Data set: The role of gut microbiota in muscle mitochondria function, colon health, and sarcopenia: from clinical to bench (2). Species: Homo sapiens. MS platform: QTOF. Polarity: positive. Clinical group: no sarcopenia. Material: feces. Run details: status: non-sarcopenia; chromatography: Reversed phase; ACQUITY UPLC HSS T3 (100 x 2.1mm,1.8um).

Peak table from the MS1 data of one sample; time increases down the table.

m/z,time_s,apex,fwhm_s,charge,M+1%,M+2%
243.122,222,4.9e2,4,-,-,-
255.121,222,2.9e2,7,-,-,-
151.112,223,4.9e2,29,-,-,-
126.092,223,3.1e2,2,-,-,-
293.100,223,4.9e2,6,-,-,-
125.060,224,3.2e2,5,-,-,-
293.098,224,4.4e2,6,-,-,-
339.178,224,3.5e2,13,-,-,-
177.948,225,3.8e2,37,-,-,-
267.158,225,3.6e2,26,-,-,-
74.932,225,2.5e2,7,-,-,-
505.239,225,8.1e2,2,-,-,-
285.130,225,3.5e2,8,-,-,-
237.110,226,8.3e2,30,-,-,-
71.049,226,4.4e2,18,-,-,-
213.043,226,4.2e2,2,-,-,-
266.137,227,7.4e2,4,-,-,-
194.117,227,7.2e2,5,-,-,-
309.131,227,3.0e2,15,-,-,-
121.101,227,2.9e2,2,-,-,-
100.076,227,2.8e2,8,-,-,-
149.096,228,5.0e2,7,-,-,-
663.373,228,5.7e2,3,-,-,-
107.086,228,4.3e2,31,-,-,-
362.198,228,3.8e2,2,-,-,-
303.170,228,3.4e2,4,-,-,-
105.070,228,2.8e2,2,-,-,-
191.106,229,4.0e2,6,-,-,-
148.076,229,8.4e2,3,-,-,-
208.097,229,6.7e2,2,-,-,-
163.112,230,3.8e2,6,-,-,-
81.070,230,6.8e2,51,-,-,-
155.107,230,6.7e2,15,-,-,-
183.138,230,5.6e2,32,-,-,-
172.133,230,5.2e2,17,-,-,-
71.953,230,3.1e2,4,-,-,-
125.025,230,2.8e2,5,-,-,-
139.075,230,2.6e2,3,-,-,-
225.148,231,7.9e2,44,-,-,-
205.123,231,6.1e2,41,-,-,-
265.141,231,4.9e2,51,-,-,-
320.183,231,6.5e2,3,-,-,-
262.180,231,4.0e2,2,-,-,-
297.131,231,3.9e2,37,-,-,-
199.095,231,3.3e2,11,-,-,-
111.081,231,2.9e2,3,-,-,-
223.094,232,5.7e2,30,-,-,-
377.233,232,4.4e2,2,-,-,-
382.188,232,3.9e2,2,-,-,-
107.049,232,3.6e2,6,-,-,-
137.097,232,3.2e2,8,-,-,-
243.121,232,3.2e2,7,-,-,-
379.711,232,7.0e2,2,-,-,-
109.101,232,5.1e2,21,-,-,-
268.136,232,3.9e2,2,-,-,-
181.105,233,6.5e2,2,-,-,-
263.126,233,5.0e2,51,-,-,-
273.064,233,3.9e2,2,-,-,-
53.020,233,2.7e2,4,-,-,-
85.065,234,4.6e2,41,-,-,-
100.076,234,3.0e2,5,-,-,-
195.102,234,2.5e2,7,-,-,-
295.152,234,8.9e2,35,-,-,-
255.122,234,3.1e2,9,-,-,-
701.391,235,6.6e2,2,-,-,-
321.168,235,3.7e2,18,-,-,-
95.086,235,5.9e2,50,-,-,-
338.967,236,4.2e2,27,-,-,-
121.101,236,3.8e2,9,-,-,-
221.116,237,8.4e2,46,-,-,-
399.246,237,8.0e2,3,-,-,-
404.201,237,5.1e2,2,-,-,-
113.097,237,3.4e2,8,-,-,-
196.096,237,2.8e2,3,-,-,-
199.133,237,5.2e2,45,-,-,-
311.146,238,4.0e2,11,-,-,-
337.163,239,5.5e2,17,-,-,-
280.190,239,4.0e2,2,-,-,-
745.415,239,5.3e2,2,-,-,-
339.181,239,4.6e2,6,-,-,-
89.060,239,2.9e2,7,-,-,-
271.154,239,2.6e2,4,-,-,-
268.154,240,5.0e2,3,-,-,-
329.148,240,4.2e2,2,-,-,-
378.155,240,3.2e2,5,-,-,-
197.118,240,8.3e2,41,-,-,-
113.060,240,6.1e2,52,-,-,-
307.165,240,5.9e2,2,-,-,-
93.070,240,4.8e2,40,-,-,-
258.170,240,3.7e2,4,-,-,-
126.092,240,3.5e2,5,-,-,-
249.109,240,2.9e2,3,-,-,-
274.164,240,2.2e2,4,-,-,-
196.032,241,4.7e2,3,-,-,-
79.055,241,4.5e2,35,-,-,-
278.036,241,4.1e2,3,-,-,-
237.060,241,4.1e2,2,-,-,-
107.049,241,2.8e2,4,-,-,-
158.118,241,8.4e2,3,-,-,-
829.437,241,7.6e2,2,-,-,-
